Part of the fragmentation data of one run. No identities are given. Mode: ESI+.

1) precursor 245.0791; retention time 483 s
  70.0646=50
  71.0477=90
  84.9600=40
  88.0736=80
  158.0937=93
  158.1303=9
  171.8635=27
  187.1630=15
  188.9028=100
  193.0141=43
  197.8778=43
  230.7373=10
  238.8656=91
  238.9236=9

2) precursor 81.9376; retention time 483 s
  81.9362=100
  81.9605=5

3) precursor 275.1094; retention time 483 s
  84.9594=12
  110.0069=36
  133.0276=17
  136.9317=8
  162.9527=8
  211.8496=100
  211.9076=7
  231.0494=44
  231.0818=18
  234.1114=72
  234.1550=7
  259.1100=24

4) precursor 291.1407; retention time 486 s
  84.0800=69
  84.9608=46
  142.1205=12
  158.9079=35
  160.1329=100
  216.9034=43
  259.1087=26
  259.7759=5
  284.1306=9

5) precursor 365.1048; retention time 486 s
  70.0638=43
  84.9460=47
  87.0543=18
  95.0484=66
  149.0569=28
  164.0527=22
  203.0466=35
  225.9537=100
  264.9528=40
  284.8354=18
  288.8128=25
  347.0110=20
  347.1730=20
  349.7161=46

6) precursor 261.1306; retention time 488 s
  69.0436=7
  86.0960=20
  124.8860=4
  129.1019=44
  143.0953=34
  169.0844=19
  212.8684=18
  214.8941=15
  221.0469=4
  221.1886=5
  227.9573=35
  243.1772=17
  257.0692=5
  261.1316=100

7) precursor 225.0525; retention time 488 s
  70.0654=49
  70.9413=11
  90.9742=54
  104.0055=6
  127.0836=70
  136.0474=62
  156.8892=100
  161.9337=11

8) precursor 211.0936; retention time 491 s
  95.9654=14
  96.9593=53
  99.0871=10
  99.1363=11
  116.9284=45
  118.9181=22
  122.9697=100
  123.0153=6
  170.0740=29

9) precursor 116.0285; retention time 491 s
  70.0657=100
  70.0959=6
  75.0007=58
  75.0989=12
  86.0164=85

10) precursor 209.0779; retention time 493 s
  81.0010=56
  82.9964=23
  86.0972=94
  122.9686=100
  122.9989=8
  123.0265=7
  138.9624=21
  138.9789=16
  140.9490=72
  141.0626=12
  151.9115=78
  162.9758=12
  166.1046=29
  196.1035=15

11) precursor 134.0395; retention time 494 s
  60.9855=82
  61.0088=6
  75.0019=98
  75.0337=5
  80.0486=100
  80.0843=6
  86.0196=29
  92.8975=35
  92.9617=7
  92.9921=5
  107.0590=42
  121.0878=49

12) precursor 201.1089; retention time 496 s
  62.0586=100
  62.0925=4
  81.0683=49
  82.9794=18
  102.0892=11
  102.1161=8
  106.9731=29
  109.0623=21
  111.1165=16
  115.9629=13
  139.0203=6
  144.9028=17

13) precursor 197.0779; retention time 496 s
  69.0429=45
  84.9573=52
  84.9751=10
  86.0577=100
  86.0836=5
  86.0977=7
  86.9456=40
  96.9589=58
  112.1096=52
  116.9735=55
  133.9034=6
  134.1345=15
  156.9579=5
  159.9784=8

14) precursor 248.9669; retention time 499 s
  84.0794=100
  90.9737=23
  97.0276=81
  97.0515=9
  123.0618=14
  134.0322=56
  134.0811=4
  135.0897=18
  167.0352=22
  182.9337=64
  191.9462=36
  199.9606=22
  201.9396=20
  245.7216=4

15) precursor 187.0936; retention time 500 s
  100.9511=100
  103.9549=35
  121.0375=45
  135.1463=8
  138.9644=92
  139.0158=6
  172.8573=8

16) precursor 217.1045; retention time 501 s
  100.9891=26
  101.0264=1
  118.9223=13
  129.0223=13
  136.9304=15
  136.9796=14
  155.0702=14
  156.2034=2
  181.0438=5
  198.9283=31
  198.9730=3
  217.1041=100

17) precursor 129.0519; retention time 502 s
  60.9376=13
  60.9579=36
  60.9852=77
  62.9823=71
  70.0643=46
  70.9395=42
  72.9349=14
  84.0458=46
  86.9524=84
  88.9523=39
  90.9020=100
  90.9850=59
  91.0995=14
  100.0304=34

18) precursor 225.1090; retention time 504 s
  70.0639=17
  75.0257=100
  102.0897=67
  114.9533=22
  116.1129=5
  133.0505=73
  137.9613=44
  144.9042=50
  167.8718=30
  171.8793=16
  171.9888=6
  182.0614=43

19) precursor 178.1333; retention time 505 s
  93.0665=7
  93.9745=2
  95.9751=3
  98.9352=3
  118.9208=4
  120.9518=14
  123.0383=3
  135.0904=8
  138.9609=19
  139.8210=2
  149.0480=3
  160.0928=1
  160.8818=1
  178.1335=100

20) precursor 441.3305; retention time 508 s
  84.0789=70
  121.0249=100
  152.0539=35
  158.1810=25
  182.0237=33
  189.0342=57
  230.0731=16
  275.9313=30
  282.8221=61
  324.7870=52
  352.9063=58
  357.7944=32
  424.9005=17
  441.3261=20

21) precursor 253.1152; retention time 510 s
  84.9606=9
  89.0596=100
  89.0999=4
  103.0376=15
  133.0869=17
  140.8845=7
  194.8655=10
  208.9822=4
  216.8942=5
  229.9361=11

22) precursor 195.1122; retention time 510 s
  72.0783=35
  74.9785=12
  85.9479=45
  89.0585=92
  117.0578=100
  117.0767=21
  117.1171=6
  138.9617=68
  139.0076=5
  140.9876=17
  179.9915=73

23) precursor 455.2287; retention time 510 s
  102.0879=16
  136.0600=87
  253.1047=47
  273.9993=15
  294.0244=58
  340.1701=37
  369.1216=15
  369.1643=28
  370.1689=19
  373.2764=37
  381.6629=50
  401.8730=24
  437.1927=53
  455.2292=100

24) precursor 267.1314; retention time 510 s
  82.9976=34
  99.9786=60
  119.0323=21
  202.0697=27
  204.9032=54
  206.9208=53
  208.0998=56
  209.1250=51
  235.1160=38
  235.8092=20
  239.9534=11
  248.9933=86
  250.9083=33
  267.1316=100

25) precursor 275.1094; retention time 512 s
  100.9920=18
  134.8188=2
  145.0163=3
  169.9023=6
  169.9288=1
  189.0417=15
  190.0418=3
  203.8917=2
  211.8365=2
  217.1037=11
  228.9431=1
  233.0694=7
  259.9387=2
  275.1091=100

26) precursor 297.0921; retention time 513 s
  72.9363=18
  72.9528=2
  75.0245=30
  126.9823=29
  195.0574=4
  195.0864=5
  220.8748=23
  225.1094=21
  229.1024=14
  239.0985=22
  239.1308=3
  278.8702=8
  280.7514=2
  297.0903=100

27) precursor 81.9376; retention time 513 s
  76.5744=6
  81.9367=100

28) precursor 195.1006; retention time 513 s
  60.9863=67
  73.0281=41
  77.0638=7
  92.9647=100
  93.0064=4
  107.0470=30
  110.9663=43
  115.9378=36
  120.9537=45
  120.9855=5
  124.9646=58
  127.0039=41
  127.0333=5
  148.8567=27

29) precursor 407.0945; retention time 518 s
  76.0220=46
  133.0574=45
  179.0445=15
  244.0875=16
  248.1121=12
  277.1184=33
  283.8145=45
  288.1456=55
  322.8341=23
  353.8534=25
  362.2934=24
  370.4295=62
  390.8313=15
  407.0960=100

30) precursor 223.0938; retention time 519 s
  84.9591=24
  92.9684=9
  97.9453=100
  119.0887=28
  126.9355=20
  133.9103=16
  137.9639=51
  149.0217=9
  156.8873=16
  160.9548=12
  178.8310=9
  192.9324=31
  207.0941=31

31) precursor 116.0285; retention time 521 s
  61.9488=76
  62.9806=15
  70.0639=6
  71.0780=6
  72.0794=100
  72.1031=12
  86.0178=86

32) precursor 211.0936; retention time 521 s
  95.0841=55
  97.0626=89
  101.9379=38
  102.0844=27
  111.0802=65
  115.0067=32
  122.9674=100
  125.9820=70
  135.9675=74
  135.9889=15
  138.9634=56
  139.9983=70
  154.0235=57
  169.0942=80

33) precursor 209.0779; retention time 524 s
  81.9477=36
  84.9574=25
  87.0429=70
  122.0902=34
  125.9731=23
  126.9509=13
  135.0049=39
  135.0326=5
  138.9599=11
  150.9138=28
  152.9759=100

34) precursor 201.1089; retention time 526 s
  62.0595=100
  84.9590=51
  102.0928=50
  106.9747=26
  109.0670=75
  113.9401=15
  115.0060=49
  118.0633=49
  123.0770=21
  143.0701=52
  143.1104=5
  144.0789=14
  162.0927=77
  162.1420=6

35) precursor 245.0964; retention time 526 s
  75.0297=6
  79.0715=7
  85.0282=100
  156.8904=24
  165.9965=6
  169.0648=80
  245.0975=70

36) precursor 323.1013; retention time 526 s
  102.0892=28
  141.0649=15
  145.0154=16
  177.0486=14
  182.1288=12
  195.8966=18
  197.1035=12
  203.0601=19
  220.8761=31
  233.0683=62
  240.8332=15
  276.7929=20
  277.0919=100
  286.9348=9

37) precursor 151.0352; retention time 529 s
  65.9388=31
  67.0205=49
  67.9329=15
  68.9793=19
  69.9838=100
  81.0687=35
  111.0301=57

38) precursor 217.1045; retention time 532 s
  81.0673=24
  97.9905=45
  127.0740=69
  144.9061=68
  149.9374=38
  150.0409=63
  150.0772=5
  157.1110=43
  165.0652=12
  166.9886=4
  180.9890=37
  200.9279=20
  208.8884=6
  217.1031=100

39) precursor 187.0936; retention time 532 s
  73.9115=22
  84.0417=51
  85.0245=7
  85.0920=12
  86.1094=44
  97.9736=9
  100.9566=17
  125.0238=54
  125.0607=6
  130.9068=41
  143.9785=100
  144.1098=13
  148.9676=35
  148.9801=12

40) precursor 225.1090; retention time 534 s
  78.0181=5
  84.9577=26
  119.0864=9
  123.1147=26
  136.9315=18
  137.9614=12
  148.0003=6
  150.8817=17
  155.8995=44
  164.0816=36
  184.0761=31
  199.8564=71
  212.1049=5
  225.1097=100

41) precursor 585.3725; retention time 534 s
  107.0480=13
  166.1558=6
  202.1022=4
  283.9812=9
  284.1797=10
  285.1872=5
  303.1950=19
  352.9300=4
  376.7906=5
  501.1492=4
  515.9586=10
  550.2518=4
  568.9108=4
  585.3743=100

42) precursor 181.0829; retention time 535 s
  95.9726=15
  96.9377=5
  97.9682=100
  99.9673=11
  100.9314=13

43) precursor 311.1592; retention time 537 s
  69.0436=13
  91.0543=16
  97.9688=10
  110.0683=13
  147.0878=16
  182.9724=8
  184.0578=20
  198.0191=8
  213.0871=22
  223.1760=8
  233.8993=12
  236.0507=21
  297.1008=12
  311.1580=100

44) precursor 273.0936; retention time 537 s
  84.9579=100
  88.0753=51
  97.0281=42
  111.0395=29
  149.0974=51
  182.9312=59
  183.0928=24
  186.1146=67
  202.8368=63
  214.9160=23
  216.8931=33
  226.8393=23
  230.0123=27
  273.0946=76

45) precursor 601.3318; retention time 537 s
  213.1227=100
  310.1748=58
  390.2160=36
  407.2228=76
  408.2313=50
  409.2331=35
  440.8363=30
  471.2576=50
  476.9024=29
  477.8361=60
  496.7816=72
  531.0541=37
  583.1763=32
  601.3318=79

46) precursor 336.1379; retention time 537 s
  120.0812=93
  131.9293=45
  159.0356=100
  189.0236=36
  193.9068=48
  207.0310=62
  218.1249=51
  226.8128=34
  243.0226=39
  250.9105=74
  260.8842=50
  261.8047=69
  282.8821=58
  283.2439=58

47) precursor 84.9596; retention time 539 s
  79.9408=100
  79.9878=5
  80.1968=5

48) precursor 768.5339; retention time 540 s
  169.1501=7
  243.9538=7
  276.0262=7
  617.7926=60
  663.5307=66
  671.9593=24
  673.3469=38
  684.0556=6
  692.1047=8
  707.7611=10
  722.1224=8
  723.8448=17
  751.8445=6
  768.5357=100

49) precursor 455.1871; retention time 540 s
  86.0962=40
  136.0585=26
  201.1220=100
  227.1089=90
  242.7948=41
  299.0235=92
  299.1428=72
  315.1674=20
  320.1560=28
  334.2551=62
  362.8190=59
  433.9307=44
  437.2661=48
  455.1811=36

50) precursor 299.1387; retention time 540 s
  69.0338=100
  69.0630=8
  94.8856=13
  102.0532=28
  117.9332=39
  117.9551=7
  130.0825=27
  136.0187=57
  140.0519=23
  168.9778=33
  205.1807=29
  219.8182=31
  259.0477=17
  286.8750=62

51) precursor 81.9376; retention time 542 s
  65.3888=2
  65.9629=22
  81.9367=100

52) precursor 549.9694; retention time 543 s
  84.0457=12
  97.0261=43
  107.9016=26
  136.0594=100
  268.1479=40
  298.9304=43
  351.2103=29
  416.0267=55
  416.8442=32
  443.6967=30
  446.2238=44
  446.7557=48
  510.7065=20
  535.4700=33

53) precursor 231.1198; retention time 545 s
  81.0694=46
  85.9432=15
  86.9517=35
  113.9060=38
  128.9438=35
  128.9655=6
  145.0172=100
  145.0688=7
  151.0300=28
  152.0532=19
  161.0260=19
  183.9288=12
  187.8705=44

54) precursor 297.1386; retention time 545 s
  70.0645=48
  98.9168=49
  133.0845=100
  140.9134=53
  169.0609=98
  172.8625=45
  179.9070=60
  181.1023=77
  195.0337=82
  280.8978=59
  283.1711=71
  286.1026=78
  292.0356=41
  297.1352=97

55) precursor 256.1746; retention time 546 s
  70.0622=18
  84.0428=79
  89.0580=100
  90.0636=19
  111.0770=21
  117.9597=18
  123.1137=20
  124.0020=38
  133.0845=25
  153.0508=45
  166.9989=14
  198.9287=65
  202.1067=44
  215.0579=36

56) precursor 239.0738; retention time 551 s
  70.9569=21
  76.0941=12
  84.9600=100
  99.0480=14
  123.1173=46
  123.1307=15
  133.0057=41
  139.0055=78
  178.0424=9
  179.0737=12
  182.1529=80
  184.2030=10
  191.0599=14
  209.9794=69

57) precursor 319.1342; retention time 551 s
  72.0422=40
  80.9481=23
  116.9330=19
  130.1026=22
  148.0602=22
  152.9758=60
  179.0338=46
  181.0275=61
  191.0408=71
  203.1013=23
  211.0712=34
  233.0651=41
  262.0299=18
  319.1328=100

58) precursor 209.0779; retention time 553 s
  70.0639=59
  84.9579=38
  89.0609=59
  108.9918=40
  111.9684=70
  120.9555=27
  122.9687=81
  126.9492=100
  132.9049=50
  138.9631=67
  150.9223=65
  152.8710=32
  152.9785=61
  169.0469=32

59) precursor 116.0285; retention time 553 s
  60.9844=93
  61.0088=6
  61.0251=5
  72.0801=42
  72.9851=32
  73.0105=5
  74.0953=100
  90.9010=56

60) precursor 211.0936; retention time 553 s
  67.0539=36
  83.0481=18
  83.9472=37
  84.0784=54
  84.9597=100
  96.9576=79
  98.0594=92
  105.0349=35
  122.9659=46
  130.0051=22
  138.9637=26
  149.0699=27
  152.9813=35
  195.1062=16

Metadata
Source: Homo sapiens
Mass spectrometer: 6540 Q-TOF LC/MS
Study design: Human MAIT cells from healthy donors were stimulated for 16 h with cytokines (IL-12/IL-18), anti-CD3/CD28 antibodies or both, and compared with unstimulated cells. The study asks how TCR-dependent and TCR-independent stimulation change the intracellular metabolome.
Time: 16 h
Treatment: IL-12/IL-18 cytokines
Material: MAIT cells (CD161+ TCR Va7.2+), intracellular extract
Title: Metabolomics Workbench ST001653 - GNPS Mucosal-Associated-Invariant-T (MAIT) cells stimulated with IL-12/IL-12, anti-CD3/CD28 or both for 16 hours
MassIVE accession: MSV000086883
